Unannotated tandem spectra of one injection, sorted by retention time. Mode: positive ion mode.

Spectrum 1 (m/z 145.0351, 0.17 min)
60.987(12) | 61.984(11) | 62.929(16) |
78.997(14) | 84.960(118) | 92.030(13) |
97.008(68) | 104.009(20) | 116.966(13) |
121.966(146) | 122.019(1000) | 126.955(22) |
145.036(14)

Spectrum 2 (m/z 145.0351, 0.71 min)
60.987(15) | 62.929(12) | 84.960(128) |
97.008(85) | 104.008(35) | 121.966(104) |
122.019(1000) | 145.035(10)

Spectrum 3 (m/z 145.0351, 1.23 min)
78.997(21) | 84.960(105) | 97.008(102) |
102.970(13) | 103.966(11) | 104.009(40) |
121.966(112) | 122.019(1000)

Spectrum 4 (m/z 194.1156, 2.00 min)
58.066(151) | 64.978(10) | 71.952(99) |
107.049(17) | 111.968(52) | 112.978(17) |
128.062(8) | 129.979(12) | 130.989(45) |
135.044(491) | 136.048(13) | 194.117(1000)

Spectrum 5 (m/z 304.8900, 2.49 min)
50.932(49) | 90.977(1000) | 91.054(78)

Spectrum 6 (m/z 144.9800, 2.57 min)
62.929(213) | 103.956(128) | 121.966(1000) |
122.970(13) | 144.982(30)

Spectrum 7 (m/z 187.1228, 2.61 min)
70.927(18) | 83.085(35) | 88.021(194) |
122.964(100) | 165.096(17) | 187.123(1000)

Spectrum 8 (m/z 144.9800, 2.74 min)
62.929(206) | 103.956(130) | 121.966(1000) |
122.970(15) | 144.982(35)

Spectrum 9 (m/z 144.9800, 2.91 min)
62.929(207) | 103.956(135) | 120.965(16) |
121.966(1000) | 144.982(49)

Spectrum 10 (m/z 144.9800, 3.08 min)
62.929(176) | 103.955(122) | 120.965(19) |
121.966(1000) | 144.982(30)

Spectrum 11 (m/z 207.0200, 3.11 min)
59.921(45) | 69.989(58) | 99.869(59) |
115.964(1000) | 133.975(290) | 165.991(63) |
184.001(83) | 192.229(58)

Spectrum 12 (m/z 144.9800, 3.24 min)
62.929(198) | 103.955(127) | 120.965(31) |
121.966(1000) | 144.982(41)

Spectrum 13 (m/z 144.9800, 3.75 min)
62.929(192) | 62.972(13) | 72.910(12) |
103.956(154) | 120.965(15) | 121.927(13) |
121.966(1000) | 122.964(17) | 144.982(52)

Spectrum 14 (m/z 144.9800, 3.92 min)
62.929(208) | 90.985(14) | 95.995(15) |
103.955(137) | 120.965(35) | 121.966(1000) |
144.982(27)

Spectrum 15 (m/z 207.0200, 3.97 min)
115.964(1000) | 133.975(260) | 165.991(48) |
184.002(50)

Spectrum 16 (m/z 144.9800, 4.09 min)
62.929(202) | 71.038(14) | 76.101(15) |
103.955(108) | 120.965(36) | 121.966(1000)

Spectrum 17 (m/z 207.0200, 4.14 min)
83.088(27) | 115.964(1000) | 116.972(41) |
117.916(27) | 133.975(296) | 184.001(118)

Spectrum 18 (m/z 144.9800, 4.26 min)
62.929(188) | 86.907(15) | 103.099(15) |
103.955(119) | 120.965(61) | 121.966(1000) |
132.926(18) | 144.982(35)

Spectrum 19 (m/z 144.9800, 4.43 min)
62.929(164) | 103.956(135) | 120.965(13) |
121.966(1000) | 144.982(20)

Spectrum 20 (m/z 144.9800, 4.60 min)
62.929(193) | 68.017(12) | 103.955(104) |
120.965(13) | 121.966(1000) | 131.962(11) |
138.124(12) | 144.982(47)

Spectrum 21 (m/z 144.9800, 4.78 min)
62.929(198) | 103.955(110) | 121.966(1000) |
144.982(31)

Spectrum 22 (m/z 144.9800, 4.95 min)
62.929(168) | 103.955(133) | 121.966(1000) |
144.982(38)

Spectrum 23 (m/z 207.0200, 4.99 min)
115.964(1000) | 133.974(251) | 184.001(73)

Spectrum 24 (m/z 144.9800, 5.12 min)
62.929(205) | 103.955(129) | 121.966(1000) |
122.970(11) | 144.982(32)

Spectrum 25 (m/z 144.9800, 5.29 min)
62.929(186) | 103.955(136) | 121.966(1000) |
122.970(11) | 144.982(36)

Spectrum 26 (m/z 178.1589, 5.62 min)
110.150(49) | 178.159(1000)

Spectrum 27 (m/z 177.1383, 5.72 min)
134.096(944) | 177.138(1000)

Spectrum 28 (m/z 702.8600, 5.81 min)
55.971(19) | 90.977(486) | 158.964(551) |
174.839(18) | 196.962(20) | 226.951(1000) |
273.151(23) | 294.940(28) | 362.927(76)

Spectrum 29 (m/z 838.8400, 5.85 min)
51.984(26) | 90.976(506) | 158.964(526) |
193.863(34) | 226.951(1000) | 226.972(49) |
294.937(37) | 333.058(36) | 362.928(136) |
455.203(38)

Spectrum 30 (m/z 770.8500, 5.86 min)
90.977(508) | 158.964(546) | 226.951(1000) |
226.972(38) | 294.936(33) | 362.926(90) |
393.359(28) | 543.205(29) | 543.878(26) |
574.632(27) | 717.472(29)

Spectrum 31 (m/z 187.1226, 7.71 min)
54.997(31) | 72.899(28) | 88.022(178) |
126.980(31) | 147.863(29) | 187.123(1000)

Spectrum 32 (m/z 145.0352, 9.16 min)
62.929(12) | 78.997(16) | 84.960(108) |
97.008(70) | 104.009(31) | 121.966(109) |
122.019(1000) | 145.035(15)

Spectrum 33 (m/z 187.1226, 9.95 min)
88.022(241) | 134.114(32) | 187.123(1000)

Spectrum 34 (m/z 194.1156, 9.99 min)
58.066(167) | 70.942(8) | 71.952(118) |
107.049(13) | 111.968(54) | 112.978(35) |
129.979(10) | 130.989(40) | 135.044(440) |
136.047(13) | 194.117(1000)

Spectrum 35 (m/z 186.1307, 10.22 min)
50.028(118) | 56.936(144) | 61.011(290) |
63.957(111) | 75.026(155) | 79.021(587) |
83.086(174) | 88.022(580) | 93.037(633) |
95.016(231) | 122.964(156) | 131.936(182) |
163.115(1000) | 186.127(306)

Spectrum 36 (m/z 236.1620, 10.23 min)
90.977(206) | 113.060(30) | 131.075(36) |
172.054(34) | 236.162(1000)

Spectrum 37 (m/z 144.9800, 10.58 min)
62.929(200) | 103.956(132) | 121.966(1000) |
122.970(16) | 144.982(28)

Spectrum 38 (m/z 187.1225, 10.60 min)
83.085(29) | 88.022(154) | 122.964(97) |
145.981(21) | 152.805(17) | 187.123(1000)

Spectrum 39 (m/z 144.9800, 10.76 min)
62.929(179) | 103.956(119) | 121.966(1000) |
122.970(12) | 144.982(30)

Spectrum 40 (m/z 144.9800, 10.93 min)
62.929(174) | 103.956(111) | 120.965(11) |
121.966(1000) | 144.982(37)

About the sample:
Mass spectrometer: Q Exactive
Method: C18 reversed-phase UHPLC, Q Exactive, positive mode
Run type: blank
Data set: SEED - Rat Cecum
Repository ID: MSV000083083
